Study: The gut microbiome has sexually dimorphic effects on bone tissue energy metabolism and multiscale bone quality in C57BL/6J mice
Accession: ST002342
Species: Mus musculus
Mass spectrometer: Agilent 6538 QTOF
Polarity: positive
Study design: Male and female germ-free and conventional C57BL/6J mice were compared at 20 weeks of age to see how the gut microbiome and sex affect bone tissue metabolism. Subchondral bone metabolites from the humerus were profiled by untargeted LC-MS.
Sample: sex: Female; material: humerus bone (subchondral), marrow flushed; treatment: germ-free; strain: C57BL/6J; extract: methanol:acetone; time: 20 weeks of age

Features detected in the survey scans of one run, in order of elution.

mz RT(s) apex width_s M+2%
124.276 592 9.5e2 27 -
178.884 593 1.4e3 20 -
132.899 593 1.3e3 23 -
660.032 594 6.7e3 8 -
501.022 594 6.0e3 10 -
141.957 594 3.8e3 14 -
102.127 594 3.8e3 86 -
139.104 594 2.3e3 56 -
139.117 594 1.9e3 65 -
220.854 594 1.6e3 14 -
107.070 594 1.1e3 11 -
110.970 594 1.1e3 25 -
100.939 596 1.4e3 18 -
197.910 596 1.2e3 11 -
126.965 600 3.4e3 20 -
246.857 600 2.0e3 8 -
139.121 600 1.6e3 20 -
241.882 600 1.4e3 12 -
116.970 601 1.8e3 10 -
220.875 601 1.8e3 48 -
123.054 601 1.8e3 104 -
172.856 603 1.7e3 16 -
102.937 603 1.6e3 8 -
512.027 604 5.5e3 7 -
511.775 604 5.2e3 7 -
675.037 604 3.2e3 5 -
113.939 604 2.6e3 16 -
673.051 604 1.8e3 5 -
132.063 604 1.4e3 67 -
120.907 604 1.2e3 14 -
172.861 607 1.4e3 19 -
193.923 608 1.7e3 10 -
198.125 609 1.4e3 16 -
353.263 609 1.4e3 11 -
1259.930 611 2.1e3 108 -
105.940 611 1.7e3 11 -
135.923 611 9.1e2 11 -
111.943 612 3.6e3 19 -
522.777 612 3.5e3 8 -
523.032 612 3.2e3 5 -
118.907 612 2.9e3 7 -
256.902 612 1.8e3 57 -
175.118 612 1.5e3 29 -
220.860 612 1.4e3 11 -
149.935 612 1.1e3 12 -
124.315 612 9.8e2 8 -
523.286 613 3.2e3 7 -
689.709 613 2.8e3 10 -
197.910 613 9.5e2 8 -
194.932 615 1.3e3 27 -
124.175 615 1.2e3 29 -
137.106 616 4.6e3 40 -
148.110 616 2.4e3 82 -
128.960 616 2.2e3 30 -
193.928 616 1.8e3 22 -
140.915 616 1.8e3 71 -
125.960 616 1.5e3 12 -
141.933 618 1.8e3 25 -
122.141 618 9.2e2 16 -
157.886 619 1.4e3 10 -
217.097 620 4.5e3 12 -
164.925 620 1.8e3 82 -
245.095 620 1.8e3 105 -
204.884 622 2.5e3 41 -
220.880 622 1.8e3 14 -
124.245 622 1.2e3 12 -
121.086 623 1.9e3 16 -
102.937 623 1.4e3 22 -
246.857 624 1.8e3 44 -
288.918 624 1.7e3 60 -
111.965 624 1.4e3 18 -
198.121 624 8.6e2 15 -
213.886 626 2.0e3 37 -
124.163 627 1.4e3 18 -
113.939 628 2.1e3 12 -
120.968 630 5.2e3 14 -
544.792 630 2.6e3 7 -
718.733 630 1.7e3 5 -
220.932 630 1.6e3 46 -
545.044 631 3.2e3 7 -
243.936 631 1.1e3 11 -
197.891 634 1.3e3 15 -
124.384 634 7.1e2 15 -
110.974 635 1.5e3 29 -
555.798 638 2.3e3 5 -
285.271 638 1.9e3 18 -
193.923 638 1.4e3 18 -
125.960 639 1.9e3 56 -
161.977 639 1.9e3 41 -
172.861 639 1.8e3 29 -
220.927 639 1.7e3 8 -
132.099 639 1.4e3 37 -
231.905 642 4.2e3 34 -
220.880 642 1.6e3 67 -
134.887 643 2.2e3 12 -
215.119 643 1.6e3 53 -
139.104 645 1.9e3 26 -
128.948 645 1.8e3 64 -
128.956 645 1.7e3 42 -
102.053 645 1.2e3 60 -
115.956 646 3.6e3 106 -
567.054 646 2.9e3 10 -
120.078 646 1.7e3 78 -
193.991 648 1.3e3 11 -
110.970 648 1.0e3 16 -
134.940 648 7.7e2 10 -
121.086 649 1.6e3 27 -
262.918 649 1.6e3 109 -
172.856 650 1.8e3 19 -
178.884 650 1.1e3 12 -
254.866 650 1.0e3 14 -
132.899 652 1.3e3 23 -
120.968 653 4.3e3 34 -
289.119 653 1.1e3 23 -
288.918 654 1.8e3 153 -
241.877 656 2.2e3 65 -
193.928 656 1.6e3 41 -
193.972 656 1.2e3 14 -
577.813 657 2.2e3 7 -
100.928 657 2.0e3 34 -
256.902 657 1.5e3 29 -
175.118 658 1.1e3 18 -
220.932 660 1.5e3 35 -
200.852 660 1.1e3 19 -
137.106 661 4.9e3 52 -
353.263 661 1.6e3 56 -
215.921 661 1.1e3 12 -
305.148 664 1.9e3 8 -
285.276 664 1.8e3 16 -
226.152 664 1.6e3 44 -
241.882 664 1.3e3 12 -
301.134 664 1.2e3 20 -
122.080 664 1.2e3 8 -
139.117 664 1.0e3 8 -
134.891 665 2.3e3 33 -
174.874 667 2.0e3 33 -
318.871 667 1.2e3 23 -
141.957 668 2.8e3 25 -
126.997 668 2.0e3 121 -
129.134 668 1.5e3 8 -
144.923 668 1.3e3 18 -
201.883 669 1.5e3 80 -
124.163 669 1.2e3 15 -
324.886 669 1.1e3 10 -
217.097 671 4.1e3 29 -
248.893 671 2.9e3 252 -
184.883 672 4.5e3 183 -
132.075 672 1.3e3 16 -
132.899 673 1.4e3 7 -
124.160 673 1.3e3 22 -
215.083 673 1.2e3 15 -
124.280 673 7.0e2 12 -
113.939 676 1.7e3 14 -
126.089 676 1.7e3 25 -
1559.910 676 1.5e3 232 -
197.910 676 1.3e3 14 -
116.102 677 8.2e2 7 -
231.905 679 3.0e3 116 -
246.857 679 1.4e3 22 -
122.080 679 8.7e2 10 -
213.886 680 1.9e3 33 -
157.886 680 1.6e3 18 -
134.887 682 2.1e3 12 -
114.088 682 1.4e3 22 -
289.119 682 1.0e3 12 -
108.077 683 3.5e3 120 -
226.173 683 9.3e2 16 -
1259.942 684 1.7e3 15 -
215.124 684 1.4e3 11 -
226.152 686 1.4e3 16 -
139.100 686 1.3e3 10 -
100.074 686 1.1e3 14 -
132.099 687 1.4e3 44 -
305.908 687 8.0e2 11 -
112.109 688 2.1e3 72 -
158.972 688 1.2e3 27 -
133.924 690 2.3e3 45 -
622.093 690 1.9e3 7 -
139.117 690 1.6e3 16 -
285.276 690 1.6e3 14 -
240.839 690 1.4e3 14 -
152.901 692 1.6e3 29 -
126.124 692 1.4e3 27 -
241.882 692 1.2e3 8 -
132.075 692 1.1e3 11 -
204.889 694 2.2e3 5 -
174.874 694 2.0e3 74 -
324.886 694 1.4e3 11 -
217.103 697 4.6e3 78 -
134.891 697 1.7e3 31 -
241.877 697 1.4e3 40 -
175.118 697 1.1e3 16 -
158.946 697 7.1e2 7 -
132.899 698 1.4e3 12 -
162.123 699 1.9e3 44 -
141.933 699 1.4e3 31 -
110.056 699 1.2e3 37 -
136.069 699 1.1e3 16 -
112.987 699 9.2e2 11 -
126.089 699 9.0e2 12 -
222.895 701 1.0e3 18 -
305.148 702 1.7e3 18 -
215.119 702 1.3e3 19 -
110.970 702 1.1e3 19 -
148.110 703 1.4e3 19 -
124.163 703 9.2e2 10 -
124.175 703 7.2e2 12 -
137.102 705 3.6e3 22 -
193.923 705 1.4e3 14 -
297.164 705 1.2e3 19 -
1521.954 705 1.0e3 20 -
124.260 705 7.0e2 10 -
100.928 706 2.5e3 14 -
643.853 706 1.9e3 10 -
139.104 706 1.3e3 20 -
197.910 706 1.1e3 5 -
141.957 707 2.8e3 19 -
353.256 707 2.0e3 10 -
132.063 707 1.4e3 60 -
100.939 707 1.4e3 15 -
295.188 707 1.2e3 19 -
104.954 709 1.2e3 12 -
124.160 709 1.1e3 26 -
220.875 710 1.5e3 18 -
301.134 710 1.4e3 44 -
214.838 710 1.4e3 30 -
285.271 712 1.7e3 22 -
102.937 712 1.3e3 23 -
204.889 713 1.7e3 12 -
655.109 713 1.5e3 7 -
213.886 714 2.0e3 18 -
156.887 716 8.0e3 343 -
137.106 716 3.7e3 42 -
124.218 716 7.9e2 16 -
139.117 717 1.1e3 11 -
126.961 718 3.2e3 34 -
121.086 718 1.6e3 40 -
305.154 720 1.9e3 67 -
166.128 720 1.6e3 15 -
215.119 720 1.6e3 78 -
113.935 720 1.6e3 10 -
140.915 720 1.4e3 52 -
100.074 720 1.1e3 8 -
111.943 721 2.3e3 11 -
134.891 721 1.9e3 37 -
120.078 721 1.6e3 94 -
148.110 724 1.9e3 95 -
132.099 724 1.2e3 20 -
114.088 725 1.6e3 53 -
100.932 725 1.5e3 10 -
179.904 725 8.9e2 8 -
128.948 727 1.9e3 18 -
134.940 727 8.0e2 14 -
295.188 728 1.4e3 16 -
1243.959 728 1.1e3 8 -
546.498 729 1.7e3 7 -
245.095 729 1.4e3 67 -
200.852 729 1.4e3 42 -
324.886 729 9.2e2 15 -
305.148 731 1.9e3 31 -
116.102 731 1.3e3 12 -
116.928 731 1.3e3 16 -
120.968 732 2.9e3 12 -
102.053 732 1.7e3 42 -
226.158 732 1.1e3 15 -
301.134 732 1.1e3 14 -
193.923 732 1.1e3 10 -
100.928 733 1.8e3 29 -
126.089 733 1.1e3 11 -
297.164 733 1.1e3 10 -
256.902 735 1.5e3 41 -
122.141 735 6.8e2 12 -
161.101 736 1.2e3 12 -
157.886 736 1.1e3 7 -
215.083 737 1.4e3 23 -
128.960 737 1.4e3 19 -
124.160 737 8.4e2 5 -
152.901 740 1.6e3 56 -
220.932 740 1.5e3 74 -
110.970 741 1.1e3 19 -
243.936 743 1.8e3 124 -
132.075 743 1.3e3 19 -
109.073 743 1.0e3 11 -
236.851 743 8.4e2 12 -
564.109 746 1.5e3 5 -
239.234 747 1.2e3 18 -
285.276 750 2.2e3 34 -
166.128 750 2.2e3 16 -
158.959 750 1.9e3 95 -
259.108 750 9.6e2 12 -
114.955 751 2.6e3 50 -
141.953 752 2.5e3 31 -
295.188 752 1.4e3 57 -
204.884 752 1.4e3 14 -
100.074 752 1.2e3 27 -
319.219 752 8.8e2 10 -
226.901 752 8.4e2 7 -
132.099 754 1.4e3 42 -
193.991 754 1.0e3 11 -
572.708 755 1.4e3 11 -
213.886 755 1.3e3 22 -
110.056 755 1.0e3 33 -
244.915 756 1.3e3 14 -
172.856 756 1.0e3 10 -
214.915 758 4.0e3 110 -
123.050 758 1.7e3 12 -
114.088 758 9.5e2 7 -
124.160 758 9.0e2 12 -
109.099 758 7.8e2 8 -
114.951 759 2.7e3 14 -
102.123 759 1.9e3 18 -
102.937 759 1.3e3 27 -
146.077 759 9.1e2 11 -
221.874 761 1.2e3 8 -
109.081 761 9.4e2 11 -
301.134 762 1.5e3 15 -
158.972 762 1.5e3 23 -
132.063 762 1.4e3 27 -
581.916 762 1.3e3 10 -
128.948 762 1.1e3 12 -
217.097 763 4.3e3 40 -
581.522 763 2.0e3 12 -
126.965 765 2.3e3 31 -
132.899 766 1.1e3 22 -
285.276 767 1.8e3 35 -
126.997 767 1.7e3 56 -
126.957 767 1.6e3 5 -
166.128 767 1.3e3 19 -
241.877 767 1.0e3 8 -
289.119 767 9.8e2 12 -
126.062 767 9.0e2 14 -
120.964 769 3.6e3 46 -
256.902 769 1.1e3 10 -
139.121 769 8.9e2 10 -
160.176 770 1.2e3 14 -
104.104 770 1.2e3 44 -
226.896 770 1.1e3 14 -
590.319 771 1.8e3 5 -
114.955 771 1.6e3 12 -
305.148 774 1.4e3 11 -
174.874 774 1.3e3 30 -
138.101 776 9.1e3 30 -
214.136 776 1.7e3 16 -
110.945 776 1.7e3 11 -
148.906 776 1.1e3 22 -
193.991 776 9.2e2 10 -
137.106 777 3.2e3 59 -
599.131 777 2.6e3 8 -
114.914 777 2.1e3 69 -
241.882 777 1.0e3 11 -
141.953 778 2.7e3 49 -
381.291 778 9.1e2 14 -
147.028 780 1.2e3 10 -
134.891 780 1.1e3 8 -
297.164 780 1.1e3 31 -
123.154 781 9.5e2 7 -
120.968 782 3.1e3 11 -
112.109 782 1.5e3 75 -
124.012 784 1.6e3 44 -
132.075 784 1.4e3 20 -
236.851 784 9.7e2 12 -
608.128 785 1.8e3 7 -
132.063 785 1.4e3 42 -
142.945 785 9.9e2 19 -
204.884 786 1.7e3 11 -
121.086 786 1.6e3 30 -
215.083 786 9.8e2 5 -
607.931 788 2.0e3 10 -
105.940 789 1.8e3 30 -
166.936 789 1.3e3 15 -
241.877 789 9.7e2 23 -
113.939 791 1.4e3 31 -
243.936 791 1.1e3 16 -
217.097 792 4.2e3 8 -
126.961 792 1.8e3 25 -
200.852 792 7.6e2 12 -
616.735 793 2.7e3 8 -
139.104 793 1.4e3 20 -
104.104 793 1.3e3 14 -
140.915 793 1.2e3 16 -
213.881 793 1.1e3 10 -
175.915 795 1.2e3 12 -
147.028 796 1.9e3 22 -
244.910 796 1.1e3 10 -
102.053 797 1.7e3 46 -
214.136 799 1.7e3 52 -
122.946 799 1.7e3 30 -
220.875 799 1.1e3 7 -
239.234 799 9.9e2 12 -
128.948 800 1.4e3 12 -
625.741 801 2.4e3 11 -
164.925 801 2.3e3 123 -
213.886 801 1.2e3 35 -
1243.956 801 1.0e3 82 -
324.886 801 1.0e3 10 -
624.550 803 1.5e3 8 -
201.883 803 1.2e3 11 -
215.083 803 1.0e3 11 -
102.127 806 2.1e3 26 -
285.271 806 2.0e3 26 -
